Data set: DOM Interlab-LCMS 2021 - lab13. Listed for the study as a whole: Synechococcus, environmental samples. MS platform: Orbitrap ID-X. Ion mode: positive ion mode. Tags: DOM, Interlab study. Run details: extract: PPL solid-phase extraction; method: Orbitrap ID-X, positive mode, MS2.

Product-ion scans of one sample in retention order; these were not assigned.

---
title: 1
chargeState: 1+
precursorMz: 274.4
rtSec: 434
msms:
- [107.2, 23.0]
- [109.2, 36.6]
- [111.2, 19.0]
- [140.2, 32.8]
- [161.3, 18.6]
- [165.3, 100.0]
- [167.2, 47.3]
- [168.3, 99.4]
- [179.3, 41.9]
- [193.2, 6.0]
- [200.3, 72.8]
- [207.3, 40.6]
- [225.3, 43.3]
- [239.4, 47.7]
- [257.4, 19.9]
- [274.5, 38.8]
- [274.5, 75.0]

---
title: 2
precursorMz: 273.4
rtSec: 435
msms:
- [69.1, 12.0]
- [107.2, 21.4]
- [111.2, 80.5]
- [121.2, 47.6]
- [135.2, 72.6]
- [163.2, 83.9]
- [173.5, 22.4]
- [177.3, 20.6]
- [181.3, 32.4]
- [185.3, 19.7]
- [191.3, 29.3]
- [195.3, 66.5]
- [209.3, 24.8]
- [213.3, 10.3]
- [213.3, 25.4]
- [223.3, 100.0]
- [255.4, 24.3]
- [273.4, 25.3]

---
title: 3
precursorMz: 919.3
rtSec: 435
msms:
- [95.1, 4.9]
- [108.8, 7.9]
- [120.7, 7.1]
- [121.2, 8.8]
- [128.1, 7.6]
- [133.5, 7.8]
- [152.0, 8.6]
- [153.0, 8.0]
- [173.5, 9.1]
- [173.5, 44.2]
- [173.5, 100.0]
- [177.2, 9.9]
- [188.5, 10.2]
- [193.3, 11.1]
- [199.3, 8.7]
- [283.4, 11.8]
- [300.4, 9.5]
- [310.1, 12.0]
- [446.8, 10.7]
- [454.3, 11.3]
- [568.5, 12.0]
- [896.7, 10.8]

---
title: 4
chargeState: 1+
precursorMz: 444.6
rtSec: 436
msms:
- [289.4, 32.9]
- [303.4, 28.5]
- [317.4, 32.3]
- [331.4, 41.7]
- [335.4, 38.3]
- [349.5, 66.1]
- [363.5, 35.3]
- [367.5, 40.5]
- [377.5, 58.2]
- [377.5, 27.9]
- [381.5, 37.6]
- [391.5, 36.4]
- [395.5, 81.6]
- [409.6, 100.0]
- [409.6, 42.7]
- [427.6, 66.9]
- [444.7, 16.7]
- [444.7, 23.4]
- [444.8, 14.0]

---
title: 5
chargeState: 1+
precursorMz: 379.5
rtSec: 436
msms:
- [173.5, 7.9]
- [241.3, 8.5]
- [245.3, 7.3]
- [250.3, 10.5]
- [259.4, 11.1]
- [273.4, 9.8]
- [291.4, 48.4]
- [305.4, 7.4]
- [319.4, 11.4]
- [348.5, 9.2]
- [351.5, 20.4]
- [362.5, 7.6]
- [363.5, 8.8]
- [379.5, 100.0]
- [379.6, 7.9]
- [379.6, 7.3]

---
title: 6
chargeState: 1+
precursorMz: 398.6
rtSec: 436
msms:
- [243.3, 32.5]
- [257.4, 28.4]
- [275.4, 37.7]
- [285.4, 38.3]
- [289.4, 40.2]
- [303.4, 61.3]
- [317.5, 35.5]
- [321.5, 54.6]
- [331.4, 54.7]
- [335.5, 43.8]
- [349.5, 77.9]
- [363.5, 98.2]
- [363.5, 38.0]
- [366.5, 32.6]
- [381.5, 100.0]
- [398.6, 48.7]
- [398.7, 36.6]

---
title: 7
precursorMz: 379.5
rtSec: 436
msms:
- [173.5, 10.5]
- [241.4, 9.0]
- [250.3, 13.9]
- [259.4, 14.3]
- [273.4, 11.0]
- [287.4, 8.6]
- [291.4, 35.2]
- [301.4, 10.9]
- [329.5, 8.2]
- [347.5, 8.3]
- [348.5, 9.9]
- [351.5, 17.8]
- [363.5, 12.1]
- [379.5, 100.0]
- [379.6, 10.7]
- [379.6, 12.2]

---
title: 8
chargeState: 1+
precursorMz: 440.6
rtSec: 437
msms:
- [71.1, 4.2]
- [85.1, 3.1]
- [103.1, 100.0]
- [104.1, 3.4]
- [113.1, 55.6]
- [131.2, 16.1]
- [163.2, 40.7]
- [243.3, 22.5]
- [261.3, 9.1]
- [285.4, 3.4]
- [293.4, 10.9]
- [299.4, 3.8]
- [327.4, 3.2]
- [331.4, 3.2]
- [345.5, 5.6]
- [363.5, 4.9]
- [373.5, 5.3]
- [391.5, 6.5]
- [405.6, 8.8]
- [423.6, 8.2]
- [440.6, 5.2]
- [440.7, 3.2]

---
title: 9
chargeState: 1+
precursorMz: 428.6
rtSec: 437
msms:
- [273.4, 31.9]
- [287.4, 31.0]
- [301.4, 35.5]
- [315.4, 42.7]
- [319.4, 34.2]
- [333.5, 71.6]
- [347.5, 31.2]
- [351.5, 44.5]
- [361.5, 66.3]
- [365.5, 38.5]
- [366.5, 32.3]
- [375.5, 38.6]
- [379.5, 80.9]
- [393.5, 100.0]
- [411.6, 61.8]
- [428.6, 61.5]

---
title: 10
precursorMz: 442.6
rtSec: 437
msms:
- [103.1, 14.6]
- [315.4, 38.6]
- [329.5, 36.2]
- [347.5, 31.1]
- [347.5, 47.3]
- [357.5, 31.2]
- [361.5, 33.8]
- [361.5, 34.8]
- [375.5, 34.0]
- [375.5, 61.9]
- [389.5, 43.1]
- [393.5, 56.3]
- [393.5, 51.1]
- [407.5, 57.3]
- [407.6, 100.0]
- [425.6, 48.0]
- [425.6, 59.8]

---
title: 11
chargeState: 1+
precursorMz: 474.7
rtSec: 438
msms:
- [347.5, 54.3]
- [361.5, 49.8]
- [365.5, 40.3]
- [379.5, 71.5]
- [389.5, 45.2]
- [389.5, 39.5]
- [393.5, 39.1]
- [407.5, 100.0]
- [407.6, 47.4]
- [421.6, 46.6]
- [421.6, 40.6]
- [425.6, 76.8]
- [439.6, 97.9]
- [439.6, 59.9]
- [440.6, 35.5]
- [457.6, 49.6]
- [474.7, 33.3]
- [474.8, 38.3]

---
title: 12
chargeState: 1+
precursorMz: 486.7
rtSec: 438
msms:
- [359.5, 39.5]
- [373.5, 40.6]
- [377.5, 39.0]
- [391.5, 63.9]
- [401.5, 34.4]
- [405.6, 32.6]
- [419.5, 75.1]
- [419.6, 34.2]
- [423.6, 33.9]
- [433.6, 44.4]
- [433.6, 47.9]
- [437.6, 68.3]
- [451.6, 100.0]
- [451.6, 71.2]
- [452.6, 32.4]
- [469.6, 51.3]
- [469.7, 26.0]
- [486.7, 14.7]
- [486.7, 15.0]
- [486.8, 30.7]

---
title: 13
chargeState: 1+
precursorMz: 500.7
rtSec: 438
msms:
- [201.3, 39.8]
- [327.4, 40.8]
- [373.5, 22.5]
- [373.5, 49.5]
- [387.5, 38.1]
- [391.5, 36.1]
- [405.6, 57.6]
- [415.6, 39.1]
- [419.5, 40.4]
- [433.6, 81.6]
- [447.6, 52.0]
- [447.6, 36.2]
- [451.6, 41.5]
- [451.6, 62.2]
- [465.6, 46.3]
- [465.6, 100.0]
- [465.7, 45.9]
- [466.6, 47.3]
- [466.7, 16.5]
- [483.7, 45.8]
- [484.7, 24.1]

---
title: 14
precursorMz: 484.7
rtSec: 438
msms:
- [371.5, 26.3]
- [371.5, 39.6]
- [389.5, 41.9]
- [389.5, 40.0]
- [399.5, 26.4]
- [403.5, 30.7]
- [403.6, 27.6]
- [407.5, 25.8]
- [417.5, 33.4]
- [417.6, 58.3]
- [431.6, 52.8]
- [435.6, 49.2]
- [435.6, 56.6]
- [449.6, 53.6]
- [449.6, 100.0]
- [449.7, 21.5]
- [467.6, 42.6]
- [467.7, 58.6]
- [468.7, 18.8]
- [484.7, 18.1]
- [484.7, 27.5]

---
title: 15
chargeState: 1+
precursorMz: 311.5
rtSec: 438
msms:
- [67.1, 7.2]
- [81.2, 7.7]
- [85.1, 3.1]
- [87.1, 6.2]
- [93.2, 5.3]
- [95.2, 7.1]
- [107.2, 8.5]
- [109.2, 13.5]
- [121.2, 5.0]
- [127.1, 4.1]
- [163.2, 4.8]
- [173.3, 5.5]
- [177.3, 5.1]
- [191.3, 5.9]
- [191.3, 4.9]
- [233.3, 5.7]
- [237.4, 11.2]
- [295.4, 4.7]
- [311.5, 100.0]

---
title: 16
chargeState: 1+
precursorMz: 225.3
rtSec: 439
msms:
- [55.1, 12.3]
- [85.0, 6.5]
- [85.1, 4.5]
- [93.2, 13.2]
- [95.1, 18.5]
- [105.2, 19.3]
- [109.2, 15.6]
- [114.1, 4.3]
- [118.1, 5.5]
- [119.2, 24.1]
- [123.2, 4.6]
- [123.2, 16.5]
- [137.2, 15.9]
- [147.2, 41.6]
- [161.3, 20.6]
- [165.3, 100.0]
- [179.3, 27.7]
- [189.3, 26.8]
- [193.3, 19.8]
- [207.3, 43.1]
- [225.3, 48.1]
- [225.4, 17.3]

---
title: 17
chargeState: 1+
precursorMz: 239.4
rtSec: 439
msms:
- [55.1, 10.0]
- [107.2, 24.1]
- [109.2, 34.1]
- [111.2, 51.4]
- [119.2, 23.7]
- [123.2, 10.4]
- [123.2, 32.5]
- [133.2, 23.3]
- [137.2, 23.4]
- [147.2, 8.4]
- [161.3, 44.7]
- [179.2, 38.9]
- [179.3, 100.0]
- [193.3, 24.2]
- [197.3, 28.0]
- [197.3, 28.7]
- [207.3, 83.5]
- [221.3, 43.0]
- [239.4, 98.9]

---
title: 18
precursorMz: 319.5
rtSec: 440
msms:
- [171.3, 13.2]
- [185.3, 13.3]
- [199.3, 15.1]
- [203.3, 13.4]
- [213.3, 13.2]
- [213.3, 12.8]
- [227.3, 12.9]
- [231.3, 14.0]
- [259.4, 14.9]
- [259.4, 24.2]
- [301.4, 12.9]
- [302.5, 12.9]
- [319.4, 16.0]
- [319.5, 26.4]
- [319.5, 32.7]
- [319.6, 100.0]

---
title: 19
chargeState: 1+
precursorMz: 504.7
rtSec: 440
msms:
- [109.2, 31.2]
- [110.2, 30.7]
- [127.2, 25.9]
- [155.2, 34.0]
- [173.5, 100.0]
- [179.2, 33.9]
- [219.3, 28.7]
- [269.4, 29.8]
- [361.5, 44.5]
- [407.5, 30.0]
- [415.6, 30.1]
- [421.6, 44.0]
- [443.6, 28.6]
- [457.6, 44.8]
- [472.6, 30.8]
- [472.7, 25.6]
- [475.6, 87.9]
- [475.7, 39.0]
- [488.6, 42.6]
- [488.7, 28.2]
- [489.7, 70.0]
- [489.7, 63.6]

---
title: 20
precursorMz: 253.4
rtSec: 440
msms:
- [55.1, 15.4]
- [105.2, 57.0]
- [115.2, 38.3]
- [119.2, 43.2]
- [123.2, 41.3]
- [133.2, 40.9]
- [151.2, 57.8]
- [161.2, 40.4]
- [165.3, 41.8]
- [175.3, 58.1]
- [179.2, 45.4]
- [193.3, 92.7]
- [193.3, 63.1]
- [207.3, 67.2]
- [217.3, 45.3]
- [221.3, 45.0]
- [235.4, 100.0]
- [253.4, 72.2]

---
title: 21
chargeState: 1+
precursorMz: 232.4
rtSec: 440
msms:
- [69.1, 18.6]
- [95.2, 8.5]
- [97.2, 27.8]
- [101.2, 26.1]
- [113.2, 10.9]
- [129.2, 100.0]
- [155.3, 49.9]
- [157.2, 14.0]
- [165.3, 3.1]
- [197.3, 4.1]
- [215.3, 25.4]

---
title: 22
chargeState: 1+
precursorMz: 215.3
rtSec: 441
msms:
- [55.1, 5.7]
- [67.1, 20.8]
- [69.1, 48.3]
- [91.1, 27.2]
- [95.2, 16.6]
- [97.2, 49.7]
- [101.2, 37.6]
- [105.2, 17.9]
- [109.2, 35.8]
- [113.2, 20.7]
- [129.2, 100.0]
- [133.2, 93.9]
- [151.3, 47.4]
- [155.3, 32.8]
- [161.3, 20.9]
- [197.3, 20.5]
- [215.3, 67.5]

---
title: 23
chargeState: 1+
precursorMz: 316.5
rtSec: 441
msms:
- [214.4, 8.4]
- [229.4, 16.6]
- [230.4, 1.2]
- [316.5, 100.0]

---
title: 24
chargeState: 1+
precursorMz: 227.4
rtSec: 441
msms:
- [79.1, 23.4]
- [85.1, 6.1]
- [93.2, 48.2]
- [95.2, 20.9]
- [107.2, 40.5]
- [111.2, 95.7]
- [121.2, 36.6]
- [121.2, 42.0]
- [131.2, 30.0]
- [135.2, 9.2]
- [149.2, 100.0]
- [167.2, 31.6]
- [167.3, 23.1]
- [177.3, 20.0]
- [191.3, 20.5]
- [195.3, 45.3]
- [227.4, 19.6]
- [227.4, 37.2]

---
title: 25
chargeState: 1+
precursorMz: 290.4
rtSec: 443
msms:
- [69.1, 27.2]
- [101.2, 13.0]
- [130.2, 22.8]
- [149.2, 20.5]
- [163.2, 17.2]
- [167.2, 16.4]
- [181.3, 20.8]
- [186.3, 22.4]
- [209.3, 19.5]
- [222.3, 24.3]
- [223.3, 100.0]
- [255.4, 8.9]
- [258.4, 24.2]
- [290.4, 12.3]
- [290.5, 40.0]
- [290.5, 34.7]

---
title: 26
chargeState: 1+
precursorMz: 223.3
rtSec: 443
msms:
- [55.1, 5.5]
- [61.1, 4.0]
- [93.2, 7.7]
- [107.2, 8.8]
- [107.2, 9.1]
- [114.1, 8.8]
- [115.2, 3.4]
- [117.2, 6.4]
- [121.2, 22.2]
- [135.2, 4.7]
- [135.2, 23.8]
- [142.1, 4.7]
- [149.2, 100.0]
- [163.2, 28.4]
- [163.3, 12.7]
- [177.3, 7.1]
- [181.3, 6.4]
- [191.3, 10.0]
- [205.3, 6.5]
- [205.3, 7.4]
- [223.3, 16.9]
- [223.4, 16.8]

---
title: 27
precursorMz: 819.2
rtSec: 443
msms:
- [97.4, 4.9]
- [103.4, 5.4]
- [108.7, 4.5]
- [121.1, 5.1]
- [121.2, 5.2]
- [134.1, 6.6]
- [144.7, 6.3]
- [171.4, 7.9]
- [173.5, 100.0]
- [174.0, 7.1]
- [186.3, 6.3]
- [198.2, 7.8]
- [203.2, 6.6]
- [288.5, 7.6]
- [296.3, 7.1]
- [343.5, 8.1]
- [363.3, 7.9]
- [379.6, 16.3]
- [431.6, 10.1]
- [433.6, 8.1]
- [766.0, 8.3]
- [819.2, 15.7]

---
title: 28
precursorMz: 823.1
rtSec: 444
msms:
- [117.1, 6.4]
- [118.3, 6.7]
- [120.1, 6.3]
- [122.0, 6.1]
- [136.2, 7.1]
- [139.2, 7.0]
- [141.7, 6.1]
- [143.0, 6.8]
- [145.2, 7.7]
- [147.2, 7.4]
- [165.4, 6.7]
- [165.9, 6.9]
- [166.4, 7.2]
- [173.5, 100.0]
- [182.6, 8.3]
- [191.3, 8.4]
- [208.8, 9.9]
- [265.5, 9.4]
- [279.0, 8.2]
- [373.5, 9.7]
- [382.6, 9.5]
- [405.6, 12.3]

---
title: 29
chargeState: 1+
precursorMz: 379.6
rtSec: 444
msms:
- [95.1, 1.3]
- [98.2, 1.7]
- [152.3, 1.3]
- [173.5, 1.7]
- [245.4, 1.8]
- [343.6, 1.4]
- [345.5, 1.6]
- [348.5, 1.5]
- [361.5, 1.4]
- [361.6, 24.2]
- [362.5, 1.6]
- [362.6, 5.2]
- [363.5, 1.4]
- [379.5, 1.9]
- [379.6, 3.1]
- [379.6, 100.0]

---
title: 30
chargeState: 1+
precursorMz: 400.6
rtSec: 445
msms:
- [190.3, 54.7]
- [287.4, 18.3]
- [305.4, 23.5]
- [305.4, 24.6]
- [323.4, 22.9]
- [333.4, 16.5]
- [333.5, 28.0]
- [337.5, 17.9]
- [347.5, 19.4]
- [351.5, 32.3]
- [351.5, 28.3]
- [365.5, 23.3]
- [365.5, 49.6]
- [383.5, 30.2]
- [383.6, 33.9]
- [400.6, 100.0]
